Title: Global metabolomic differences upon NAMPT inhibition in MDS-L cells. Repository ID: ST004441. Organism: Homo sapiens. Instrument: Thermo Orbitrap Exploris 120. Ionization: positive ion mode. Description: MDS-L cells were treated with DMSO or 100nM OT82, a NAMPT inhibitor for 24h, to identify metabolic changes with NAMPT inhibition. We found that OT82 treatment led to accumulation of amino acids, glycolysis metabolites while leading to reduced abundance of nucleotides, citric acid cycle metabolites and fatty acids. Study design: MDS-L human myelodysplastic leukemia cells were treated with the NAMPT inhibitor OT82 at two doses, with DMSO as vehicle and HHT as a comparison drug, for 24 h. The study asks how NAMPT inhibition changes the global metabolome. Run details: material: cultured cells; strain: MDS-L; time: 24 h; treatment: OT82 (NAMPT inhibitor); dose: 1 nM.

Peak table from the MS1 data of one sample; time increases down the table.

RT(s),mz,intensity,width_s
116,230.175,2.2e5,1
116,199.094,1.7e5,2
116,252.157,1.6e5,1
116,257.136,1.2e5,3
116,425.138,8.2e4,2
116,227.128,7.1e4,7
116,185.997,5.3e4,8
116,143.981,5.3e4,9
116,177.127,4.8e4,2
116,142.123,4.5e4,2
116,101.060,3.8e4,2
117,251.162,4.6e5,2
117,186.981,4.1e5,13
117,353.157,2.4e5,3
117,544.340,2.2e5,3
117,367.209,2.0e5,5
117,90.008,1.8e5,4
117,207.159,9.0e4,4
117,337.162,7.4e4,9
117,283.153,5.9e4,4
117,101.096,5.8e4,6
117,313.237,4.8e4,2
117,341.158,4.1e4,2
117,271.227,3.8e4,2
117,167.999,1.9e5,12
117,279.156,1.7e5,5
117,303.120,1.5e5,3
117,211.169,1.5e5,2
117,327.217,1.3e5,2
117,111.081,1.1e5,2
117,174.953,8.9e4,8
117,349.259,8.6e4,2
117,160.984,7.0e4,6
117,349.162,5.8e4,9
117,194.118,4.9e4,10
117,879.718,4.4e4,2
117,327.142,3.7e4,2
117,698.390,1.1e5,2
117,839.462,5.3e4,4
117,176.954,5.0e4,5
117,409.184,4.2e4,2
117,69.070,4.0e4,5
117,233.078,3.1e5,2
117,119.014,3.0e5,11
117,129.128,3.0e5,2
117,118.528,3.0e5,20
117,131.974,2.9e5,15
117,112.528,1.4e5,15
117,184.002,1.2e5,11
117,269.139,1.0e5,8
117,413.266,1.0e5,9
117,270.064,8.4e4,1
117,217.081,6.9e4,2
117,109.524,5.8e4,10
117,69.994,5.7e4,4
117,223.131,5.3e4,3
117,153.127,4.6e4,2
117,86.097,3.6e4,2
118,205.060,3.1e5,2
118,307.151,8.8e4,6
118,179.106,7.6e4,4
118,239.125,7.2e4,1
118,224.988,7.1e4,16
118,379.173,6.6e4,9
118,249.110,6.6e4,5
118,143.107,6.2e4,9
118,397.184,5.7e4,6
118,183.988,5.6e4,2
118,285.170,4.8e4,4
118,397.238,4.6e4,6
118,522.356,3.1e5,4
118,295.151,1.8e5,4
118,466.329,1.0e5,8
118,301.285,8.2e4,2
118,195.016,7.3e4,1
118,318.300,6.5e4,2
118,268.063,5.9e4,2
118,123.055,5.6e4,4
118,181.014,4.7e4,3
118,411.199,4.4e4,2
118,357.301,4.2e4,4
118,781.556,3.9e4,1
118,379.070,4.2e5,2
118,217.527,2.2e5,2
118,281.139,1.6e5,2
118,237.043,1.4e5,2
118,298.015,1.2e5,2
118,216.196,1.2e5,2
118,811.669,1.1e5,11
118,447.058,1.1e5,2
118,435.031,1.0e5,2
118,114.037,1.0e5,2
118,204.022,9.9e4,2
118,352.133,9.5e4,2
118,323.147,9.2e4,9
118,238.178,9.1e4,1
118,380.164,8.9e4,2
118,111.117,8.6e4,2
118,365.157,8.3e4,6
118,478.058,7.8e4,1
118,307.111,7.2e4,1
118,455.226,6.0e4,2
118,215.128,5.6e4,3
118,112.024,5.5e4,4
118,318.191,4.8e4,2
118,255.121,3.5e4,2
119,132.531,4.9e5,12
119,480.309,2.7e5,3
119,222.146,2.4e5,2
119,200.165,1.8e5,2
119,437.029,7.5e4,2
119,353.194,5.4e4,9
119,281.173,5.1e4,4
119,494.361,4.6e4,7
119,339.178,4.6e4,5
119,239.128,4.4e4,2
119,179.064,4.1e4,3
119,383.147,1.3e5,2
119,132.035,1.2e5,10
119,385.184,1.2e5,3
119,389.251,9.2e4,2
119,207.124,7.8e4,2
119,142.991,6.1e4,8
119,108.023,6.1e4,10
119,328.212,3.9e4,3
119,241.180,3.6e4,2
119,130.522,2.7e5,15
119,87.081,1.6e5,3
119,209.013,1.6e5,11
119,731.607,1.3e5,10
119,383.204,1.2e5,6
119,351.178,9.5e4,7
119,393.329,9.0e4,2
119,401.761,9.0e4,7
119,253.143,8.6e4,2
119,305.136,7.1e4,4
119,183.988,6.5e4,3
119,225.149,4.7e4,7
119,437.215,3.8e4,2
119,145.954,3.5e4,4
119,362.218,3.1e5,3
119,387.274,2.7e5,2
119,135.081,2.4e5,2
119,405.285,2.1e5,2
119,706.539,2.1e5,13
119,390.249,1.9e5,3
119,165.991,1.7e5,10
119,327.180,1.6e5,3
119,369.189,7.2e4,8
119,304.285,7.0e4,2
119,141.091,6.4e4,9
119,443.241,6.2e4,1
119,318.228,6.0e4,2
119,450.343,5.0e4,1
119,358.223,4.9e4,4
119,812.615,4.5e4,7
119,330.228,4.3e4,3
120,171.149,3.1e5,18
120,200.237,1.3e5,3
120,391.284,1.2e5,9
120,422.311,9.9e4,2
120,111.969,9.2e4,11
120,256.264,6.3e4,2
120,297.168,6.0e4,4
120,334.223,5.7e4,3
120,237.148,5.5e4,5
120,423.199,4.8e4,7
120,747.610,4.6e4,10
120,508.376,4.1e4,3
120,244.264,3.9e5,3
120,199.130,2.2e5,3
120,448.291,2.2e5,13
120,401.266,8.8e4,9
120,363.178,6.4e4,7
120,255.159,5.7e4,6
120,101.012,5.0e4,4
120,409.220,4.5e4,2
120,85.076,1.3e5,2
120,315.178,9.9e4,2
120,277.141,7.5e4,8
120,221.115,5.8e4,5
120,360.238,5.8e4,5
120,241.144,5.2e4,8
120,110.009,4.5e4,5
120,379.209,4.1e4,5
120,391.173,3.9e4,4
120,365.194,1.1e5,13
120,309.167,8.4e4,9
120,453.189,5.8e4,4
120,319.152,3.9e4,5
120,239.164,3.9e4,5
120,407.346,3.7e4,1
120,116.107,3.4e4,6
121,214.253,1.7e5,4
121,286.201,9.0e4,4
121,321.167,8.6e4,5
121,184.073,7.0e4,11
121,437.178,6.0e4,4
121,341.196,5.5e4,5
121,133.033,5.0e4,6
